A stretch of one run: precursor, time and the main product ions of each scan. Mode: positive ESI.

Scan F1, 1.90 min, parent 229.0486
229.0482	37
182.0572	9
181.0544	100
153.0638	11
126.0416	3
125.0380	44
84.0182	5

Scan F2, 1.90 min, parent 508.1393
508.1403	100
490.1349	3
437.1154	3
420.1149	2
419.1116	10
391.1222	8
227.0624	15
111.0435	2
110.0410	42
86.0699	9

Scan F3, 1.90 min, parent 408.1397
345.1386	6
242.1342	5
229.0659	7
217.0686	6
213.0746	100
201.0764	10
129.0688	22
116.0392	9
102.0259	5
84.0546	6

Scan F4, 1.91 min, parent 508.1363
508.1363	100
490.1309	2
437.1115	2
420.1125	2
419.1082	11
391.1205	7
228.0628	2
227.0604	15
110.0402	28
86.0697	5

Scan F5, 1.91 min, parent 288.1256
175.0653	14
171.0707	20
157.0578	14
143.0824	25
132.0660	13
129.0686	82
120.0466	9
118.0536	7
116.0389	7
86.0695	100

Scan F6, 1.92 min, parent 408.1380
242.1268	5
229.0659	6
217.0673	10
214.0743	5
213.0735	100
201.0770	10
171.1068	5
129.0670	21
116.0385	7
102.0250	6

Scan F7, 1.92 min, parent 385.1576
385.1566	72
310.1418	9
287.1118	9
286.1106	100
211.0934	14
197.0818	36
186.0772	9
183.1048	15
169.0924	21
86.0692	11

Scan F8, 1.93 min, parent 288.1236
288.1270	7
175.0628	24
171.0694	22
157.0572	10
143.0800	13
129.0667	37
118.0533	7
116.0372	5
87.0719	8
86.0690	100

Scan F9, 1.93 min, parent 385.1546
385.1556	71
310.1375	6
287.1125	13
286.1081	100
211.0923	12
197.0800	37
189.0764	11
183.1035	23
169.0902	17
86.0687	17

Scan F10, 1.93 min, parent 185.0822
185.0816	100
173.0070	4
158.0920	8
157.0930	19
141.0821	3
140.0696	21
114.0595	17
112.0802	10
86.0687	83

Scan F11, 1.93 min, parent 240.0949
235.0623	26
234.0691	26
223.0988	12
217.0979	18
178.0873	12
166.0204	25
110.0389	68
86.0697	100
84.0581	12
83.0333	20

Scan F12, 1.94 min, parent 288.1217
288.1208	10
175.0625	31
171.0682	26
157.0558	4
143.0794	7
129.0658	11
118.0520	9
87.0716	5
86.0683	100

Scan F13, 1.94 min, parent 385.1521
385.1523	81
310.1399	9
287.1117	9
286.1073	100
211.0906	14
197.0777	43
189.0751	14
183.1022	21
169.0895	22
86.0690	15

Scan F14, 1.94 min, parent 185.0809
185.0801	100
161.0297	2
157.0921	35
157.0647	3
140.0681	11
129.0312	3
128.0193	3
114.0560	5
112.0793	7
86.0692	55

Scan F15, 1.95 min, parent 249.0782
240.1126	30
231.0623	17
213.0331	60
156.0408	22
155.0412	96
128.0555	31
127.0524	100
120.0475	20
98.9789	13
86.0675	20

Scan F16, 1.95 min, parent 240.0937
235.0607	38
234.0683	30
197.0784	13
178.0904	12
166.0173	34
156.0324	12
116.0394	30
112.0427	13
110.0378	85
86.0683	100

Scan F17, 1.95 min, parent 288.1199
288.1200	10
175.0615	27
171.0672	24
143.0779	4
129.0656	6
118.0518	8
87.0710	5
86.0678	100

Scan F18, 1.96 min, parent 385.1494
385.1490	67
310.1371	13
287.1064	12
286.1042	100
211.0901	17
197.0781	42
189.0754	13
183.1012	28
169.0880	25
86.0681	14

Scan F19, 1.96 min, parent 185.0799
185.0808	100
157.0913	16
140.0673	9
128.0250	3
122.0671	3
114.0578	7
112.0786	15
98.0672	2
87.0740	2
86.0673	58

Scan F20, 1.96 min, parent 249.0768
240.1071	40
230.0515	17
213.0332	42
156.0424	32
155.0407	100
133.0246	31
127.0511	84
98.9789	19
86.0667	38
85.0244	16

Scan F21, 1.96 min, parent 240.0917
234.0646	21
224.1049	15
223.0971	13
197.0789	14
166.0187	31
116.0363	20
110.0371	100
87.0714	21
86.0670	88
84.0170	15

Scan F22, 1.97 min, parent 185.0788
185.0792	100
158.0919	3
157.0904	18
140.0674	2
114.9322	2
114.0521	4
113.0777	2
112.0786	19
87.0686	4
86.0672	60

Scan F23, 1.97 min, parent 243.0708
243.0680	6
225.0641	70
198.0756	9
197.0773	100
130.0116	15
129.0295	6
120.0443	11
102.0246	6
86.0666	87
84.0152	24

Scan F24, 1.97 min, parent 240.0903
235.0586	8
234.0645	26
225.0651	14
197.0792	19
178.0868	10
167.0136	10
166.0170	32
110.0382	71
86.0686	100
84.0146	12

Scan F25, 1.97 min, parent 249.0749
213.0337	64
183.1022	23
169.0729	24
163.0693	18
155.0394	57
133.0228	24
127.0515	100
110.0378	25
88.0099	19
86.0699	30

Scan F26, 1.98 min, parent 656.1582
656.1575	100
524.1388	15
391.0460	8
288.1172	18
244.0675	8
227.0442	11
185.0423	14
157.0521	14
133.0219	10
116.0347	12

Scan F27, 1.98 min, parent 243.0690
243.0691	16
226.0663	9
225.0632	99
198.0800	11
197.0745	100
130.0124	5
129.0276	6
87.0650	4
86.0664	72
84.0145	23

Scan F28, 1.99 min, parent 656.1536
656.1539	100
524.1372	13
472.1169	11
288.1136	15
244.0647	9
227.0416	10
185.0406	10
157.0527	22
147.0351	8
86.0671	10

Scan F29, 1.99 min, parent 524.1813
332.0586	5
289.1172	14
288.1161	100
175.0580	18
171.0668	16
143.0753	5
129.0647	11
118.0489	14
102.0196	4
86.0663	65

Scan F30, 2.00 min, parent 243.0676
243.0675	14
228.1220	5
226.0675	4
225.0614	64
198.0734	14
197.0730	100
157.0635	4
129.0266	7
86.0662	51
84.0140	22

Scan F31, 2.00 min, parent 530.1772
289.1154	9
288.1140	100
175.0585	13
171.0637	21
129.0630	5
118.0492	8
87.0694	3
86.0661	40

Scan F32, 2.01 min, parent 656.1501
656.1502	100
524.1359	10
472.1152	9
288.1136	12
244.0643	9
227.0389	11
185.0393	22
171.0620	9
157.0524	26
133.0200	9

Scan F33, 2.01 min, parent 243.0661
243.0678	12
226.0594	11
225.0587	83
198.0750	12
197.0727	100
141.0233	6
130.0068	5
120.0417	6
86.0659	52
84.0135	26

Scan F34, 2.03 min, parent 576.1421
576.1393	58
428.0977	34
331.0712	30
314.0844	100
288.1120	38
266.0508	30
245.0606	33
217.0614	31
213.0628	35
110.0351	26

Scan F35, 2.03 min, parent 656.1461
656.1458	100
524.1245	10
513.1312	7
391.0424	13
288.1119	21
227.0397	10
185.0388	14
157.0505	20
133.0193	16
86.0651	15

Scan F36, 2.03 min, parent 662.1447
662.1458	50
660.1390	100
419.0883	17
391.0394	21
306.0346	27
288.1112	25
278.0493	16
244.0609	15
244.0249	14
133.0200	21

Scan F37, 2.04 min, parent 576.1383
576.1359	74
428.0938	29
331.0672	25
314.0817	100
288.1107	24
266.0489	24
245.0573	29
217.0593	24
213.0614	29
110.0344	20

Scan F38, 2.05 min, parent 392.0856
320.0703	10
245.0427	100
244.0598	23
217.0586	32
173.0394	23
129.0616	34
120.0415	67
86.0640	23
84.0493	44
84.0136	18

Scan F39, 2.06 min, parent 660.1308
660.1295	100
658.1420	15
657.1368	39
391.0357	15
306.0312	14
288.1092	30
244.0202	16
157.0470	12
133.0173	16
86.0646	15

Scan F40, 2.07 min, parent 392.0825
245.0406	100
244.0544	22
217.0528	37
199.0474	13
173.0374	27
129.0599	22
120.0394	48
86.0637	19
84.0484	44
84.0120	10

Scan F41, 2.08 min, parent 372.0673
225.0556	15
197.0672	58
195.0858	8
148.0127	100
147.0282	7
130.0072	17
129.0597	8
102.0181	20
86.0637	27
84.0120	25

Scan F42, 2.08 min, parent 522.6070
522.6071	24
472.0991	19
333.0470	16
332.0442	100
242.0767	23
235.0201	22
185.0335	16
148.0116	22
129.0583	19
86.0633	65

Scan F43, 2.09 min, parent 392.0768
245.0373	100
244.0562	18
217.0585	29
173.0367	27
150.0104	7
129.0578	10
120.0388	50
86.0638	39
84.0480	42
84.0101	9

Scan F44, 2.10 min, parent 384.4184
363.0654	100
315.0549	52
286.0875	41
266.0409	47
259.0548	32
229.0825	51
217.0494	47
155.0403	40
110.0315	93
101.0334	30

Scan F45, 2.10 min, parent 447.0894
447.0901	100
342.0779	53
316.0893	69
229.0269	39
219.0651	18
211.0758	22
201.0409	20
183.0903	39
104.0145	36
86.0624	43

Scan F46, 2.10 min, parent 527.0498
527.0515	63
429.1018	74
330.0653	22
312.0603	27
299.0091	30
229.0461	40
203.0380	45
201.0591	100
183.0509	28
86.0625	25

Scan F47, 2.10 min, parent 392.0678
245.0380	100
217.0577	19
173.0346	37
150.0070	10
148.0104	12
129.0569	11
120.0382	50
86.0625	38
84.0468	21
84.0111	10

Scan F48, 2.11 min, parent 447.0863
447.0864	100
342.0771	51
317.0907	12
316.0869	67
229.0267	32
211.0756	17
201.0406	22
183.0893	23
104.0134	26
86.0621	29

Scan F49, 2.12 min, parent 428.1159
428.1161	18
315.0668	13
244.0519	100
203.0359	15
197.0639	63
169.0775	18
155.0647	13
147.0255	13
116.0285	13
86.0612	54

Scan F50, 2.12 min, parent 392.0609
392.0607	36
246.0383	10
245.0353	100
217.0580	11
173.0338	11
129.0551	8
120.0372	39
110.0300	8
86.0608	17
84.0459	8

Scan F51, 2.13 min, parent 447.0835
447.0835	100
342.0744	46
316.0850	66
229.0248	34
219.0620	14
211.0736	15
201.0386	19
183.0872	20
104.0131	23
86.0614	34

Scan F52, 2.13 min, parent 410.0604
229.0414	20
214.0565	6
213.0521	56
202.0590	6
201.0557	100
182.0178	17
156.0471	15
141.0522	6
136.0276	12
86.0611	23

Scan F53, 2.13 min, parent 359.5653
315.0742	69
293.0620	21
272.0449	100
227.0379	20
202.0237	21
200.0847	32
188.0309	35
112.0448	24
106.0096	47
86.0623	32

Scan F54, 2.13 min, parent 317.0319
148.0084	100
142.0360	65
136.0284	29
130.0031	42
129.0562	31
120.0360	22
116.0267	21
102.0151	61
86.0613	60
84.0097	59

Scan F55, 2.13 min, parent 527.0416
527.0422	26
429.0948	42
395.9903	13
299.0053	23
229.0394	18
203.0355	100
201.0552	37
110.0292	14
86.0620	31
84.0462	15

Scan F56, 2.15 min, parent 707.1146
707.1148	100
464.0722	32
455.0665	13
351.0246	35
294.0241	25
266.0358	12
244.0473	18
215.0666	47
166.0026	18
110.0297	15

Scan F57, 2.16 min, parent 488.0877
488.0894	100
357.0904	16
342.0684	20
341.0666	52
316.0798	15
245.0448	54
244.0458	59
217.0572	38
147.0233	23
120.0350	41

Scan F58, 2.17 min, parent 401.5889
396.1241	13
299.1042	25
245.0481	10
244.0444	100
227.0227	18
147.0214	38
136.0247	22
130.0000	15
129.0521	20
84.0447	46

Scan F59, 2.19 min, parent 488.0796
488.0802	100
406.0916	20
341.0624	77
245.0414	97
244.0428	90
217.0553	56
216.0446	20
215.0621	27
147.0206	21
120.0335	47

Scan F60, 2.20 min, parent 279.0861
256.0722	15
231.0659	6
230.0654	25
185.0969	11
136.0228	12
129.0511	53
116.0238	100
87.0605	7
86.0582	48
84.0433	48

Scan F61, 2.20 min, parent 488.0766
488.0754	89
486.1183	23
406.0904	20
341.0598	76
245.0399	100
244.0404	86
217.0536	54
216.0426	20
147.0195	24
120.0324	55

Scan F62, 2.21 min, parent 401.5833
244.0400	78
147.0205	22
136.0228	100
129.9994	15
129.0514	44
120.0314	15
119.0007	15
86.0583	33
84.0433	47
84.0070	16

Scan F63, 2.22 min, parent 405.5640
244.0387	41
233.0796	25
181.0284	12
147.0175	12
146.9862	14
136.0212	100
129.0504	20
120.0318	27
91.0135	13
86.0574	16

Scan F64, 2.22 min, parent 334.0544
334.0547	28
263.0421	100
219.0527	46
215.0585	39
187.0725	39
169.0323	41
141.0463	28
120.0310	24
110.0254	15
86.0579	65

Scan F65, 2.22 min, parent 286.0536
243.0436	48
215.0588	100
213.0065	61
197.0544	41
133.0063	20
129.0508	21
120.0293	24
102.0095	15
86.0578	80
84.0058	38

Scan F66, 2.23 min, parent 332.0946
332.0948	9
263.0394	10
220.0537	9
219.0506	100
216.0594	8
215.0574	77
187.0718	60
142.0652	8
118.0371	8
86.0572	73

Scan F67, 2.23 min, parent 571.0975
571.0967	5
342.0763	4
331.0386	5
329.0592	7
243.0429	13
231.0292	11
230.0265	100
215.0578	20
120.0308	4
86.0571	5

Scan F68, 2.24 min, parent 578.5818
578.5823	77
576.5901	25
576.0806	48
314.0544	78
266.0251	27
235.0293	24
226.0321	24
217.0364	100
120.0306	22
110.0248	36

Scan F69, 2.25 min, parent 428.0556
397.0160	22
380.0275	100
296.0486	18
269.0042	48
217.0345	39
183.0774	25
110.0238	62
101.0259	21
86.0564	29
84.0054	25

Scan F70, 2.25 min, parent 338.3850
312.0360	14
244.0714	100
226.0419	27
217.0510	14
147.0520	30
129.0491	37
120.0297	16
116.0200	22
110.0234	83
84.0418	51

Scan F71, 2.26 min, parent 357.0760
339.0720	27
226.0295	68
147.9991	72
129.9949	29
129.0475	80
115.0362	22
102.0095	28
86.0563	100
84.0408	36
84.0050	56

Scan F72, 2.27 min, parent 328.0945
328.0943	24
230.0658	11
229.0633	100
197.0489	13
169.0643	10

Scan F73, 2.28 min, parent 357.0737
339.0708	24
228.0784	24
226.0291	56
147.9985	78
129.0467	87
115.0364	24
102.0078	27
86.0553	100
84.0399	52
84.0043	49

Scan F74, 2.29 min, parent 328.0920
328.0921	24
230.0641	12
229.0618	100
197.0476	14
195.0331	4
169.0628	11

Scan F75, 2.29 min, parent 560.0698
560.0693	4
344.0437	10
330.0702	9
231.0034	25
218.0317	9
217.0299	100
203.0198	16
140.0113	4
86.0552	8

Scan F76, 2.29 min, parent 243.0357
243.0368	43
198.0495	11
197.0474	91
141.0071	5
133.0446	6
132.0447	100
129.9942	4
110.0213	6
86.0548	88
84.0035	75

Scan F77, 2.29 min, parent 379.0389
327.0322	27
227.0099	38
216.9939	27
199.0258	28
185.0166	55
157.0311	100
136.0153	25
120.0129	30
87.0134	30
86.0552	70

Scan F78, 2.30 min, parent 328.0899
328.0898	40
230.0616	12
229.0598	100
216.0524	8
215.0496	69
211.0564	9
197.0459	13
183.0712	8
169.0621	13
86.0538	10

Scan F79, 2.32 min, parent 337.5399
261.0140	13
245.0308	12
244.0270	100
233.0314	20
227.0066	11
171.0393	15
147.0120	19
143.0547	76
136.0148	12
129.9912	16

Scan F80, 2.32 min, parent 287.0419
214.0398	56
197.0184	8
186.0562	20
169.0352	12
155.0141	9
142.0341	33
127.0298	11
120.0265	11
116.0172	100
112.0351	16

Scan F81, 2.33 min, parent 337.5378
261.0127	14
245.0279	10
244.0252	100
233.0293	21
227.0065	10
171.0382	19
147.0103	22
143.0534	69
136.0143	12
129.9903	15

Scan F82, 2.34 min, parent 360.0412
360.0418	19
263.0280	32
247.0071	6
246.0290	10
245.0250	64
218.0437	11
217.0408	100
120.0254	34
116.0163	39
86.0537	4

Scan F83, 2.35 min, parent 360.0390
360.0378	17
263.0262	28
246.0263	11
245.0228	67
229.0545	5
218.0428	11
217.0389	100
120.0244	33
116.0156	32
86.0523	9

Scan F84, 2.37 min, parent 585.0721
585.0720	23
345.0352	16
344.0325	100
242.0442	13
229.0184	6
227.0033	11
226.0189	4
199.0189	11
131.0563	6
86.0519	13

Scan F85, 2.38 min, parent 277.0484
244.0197	48
227.0026	21
211.0490	100
183.0655	53
169.0579	22
129.9872	58
115.0294	16
86.0515	89
84.0350	21
84.0006	74

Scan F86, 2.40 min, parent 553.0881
553.0883	79
283.0166	8
246.0071	9
245.0030	85
244.0191	100
211.0482	12
183.0658	11
147.0066	15
136.0100	15
120.0220	16

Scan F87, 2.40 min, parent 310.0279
278.9904	20
251.0098	23
244.0555	95
217.0345	22
129.9866	26
129.0395	18
120.0204	35
103.9995	100
86.0517	18
83.9987	18

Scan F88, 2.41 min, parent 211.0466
211.0466	100
183.0638	9
155.0800	4
155.0072	2
153.9998	12
152.9919	2
138.0611	6
114.0343	2
98.0092	6
86.0496	12

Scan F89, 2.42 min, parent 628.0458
628.0447	9
416.0331	20
415.0302	100
397.0263	4
283.9940	13
243.0220	4
186.9850	4
186.0367	7
155.0076	12
127.0239	7

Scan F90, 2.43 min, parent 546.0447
377.0191	16
376.0159	100
300.0551	21
268.0425	15
261.0036	74
233.0211	47
215.0394	26
143.0487	11
136.0093	25
116.0119	16

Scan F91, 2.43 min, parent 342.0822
342.0821	22
230.0510	10
229.0484	100
211.0457	11
183.0628	8
86.0498	10

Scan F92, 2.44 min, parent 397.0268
352.0477	10
351.0418	60
265.9912	47
230.0525	16
229.0483	100
215.0389	15
185.0414	29
183.0631	21
116.0118	20
86.0492	38

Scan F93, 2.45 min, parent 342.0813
342.0809	22
230.0497	12
229.0475	100
211.0456	10
183.0618	9
86.0496	12

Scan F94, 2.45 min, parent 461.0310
232.9859	4
230.0502	10
229.0477	100
205.0036	15
157.0211	12

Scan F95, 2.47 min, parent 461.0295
232.9865	5
230.0498	11
229.0469	100
205.0033	14
157.0205	9

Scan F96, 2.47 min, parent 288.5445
252.0346	9
251.0329	46
223.0500	44
178.0482	22
161.0296	5
117.0141	5
116.0112	89
111.0168	6
110.0144	100
86.0490	25

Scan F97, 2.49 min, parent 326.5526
310.0665	17
244.0137	100
226.9943	15
213.0589	21
197.0340	17
185.0761	44
169.0506	23
147.0039	31
129.9838	15
86.0491	53

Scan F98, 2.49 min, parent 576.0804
576.0805	100
461.0712	23
327.0566	11
326.0541	66
251.0311	61
223.0487	41
211.0430	33
183.0603	27
178.0471	32
110.0137	38

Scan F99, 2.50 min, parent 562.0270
562.0275	4
360.0261	15
315.9838	9
230.0479	12
229.0455	100
203.0051	7
185.0025	11
175.0223	7
130.0199	10
103.9977	11

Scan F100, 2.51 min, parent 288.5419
252.0338	8
251.0301	47
224.0489	4
223.0479	38
178.0470	21
161.0300	5
117.0125	6
116.0102	80
110.0133	100
86.0484	26

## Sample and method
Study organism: Homo sapiens
Mass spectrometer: maXis
Method: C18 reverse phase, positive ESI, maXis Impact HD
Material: culture supernatant
Medium: tryptic soy broth
Strain: Staphylococcus epidermidis NIHLM001
Setting: aerobic
Extract: SPE, 100% methanol elution
Title: HMP cultures full set
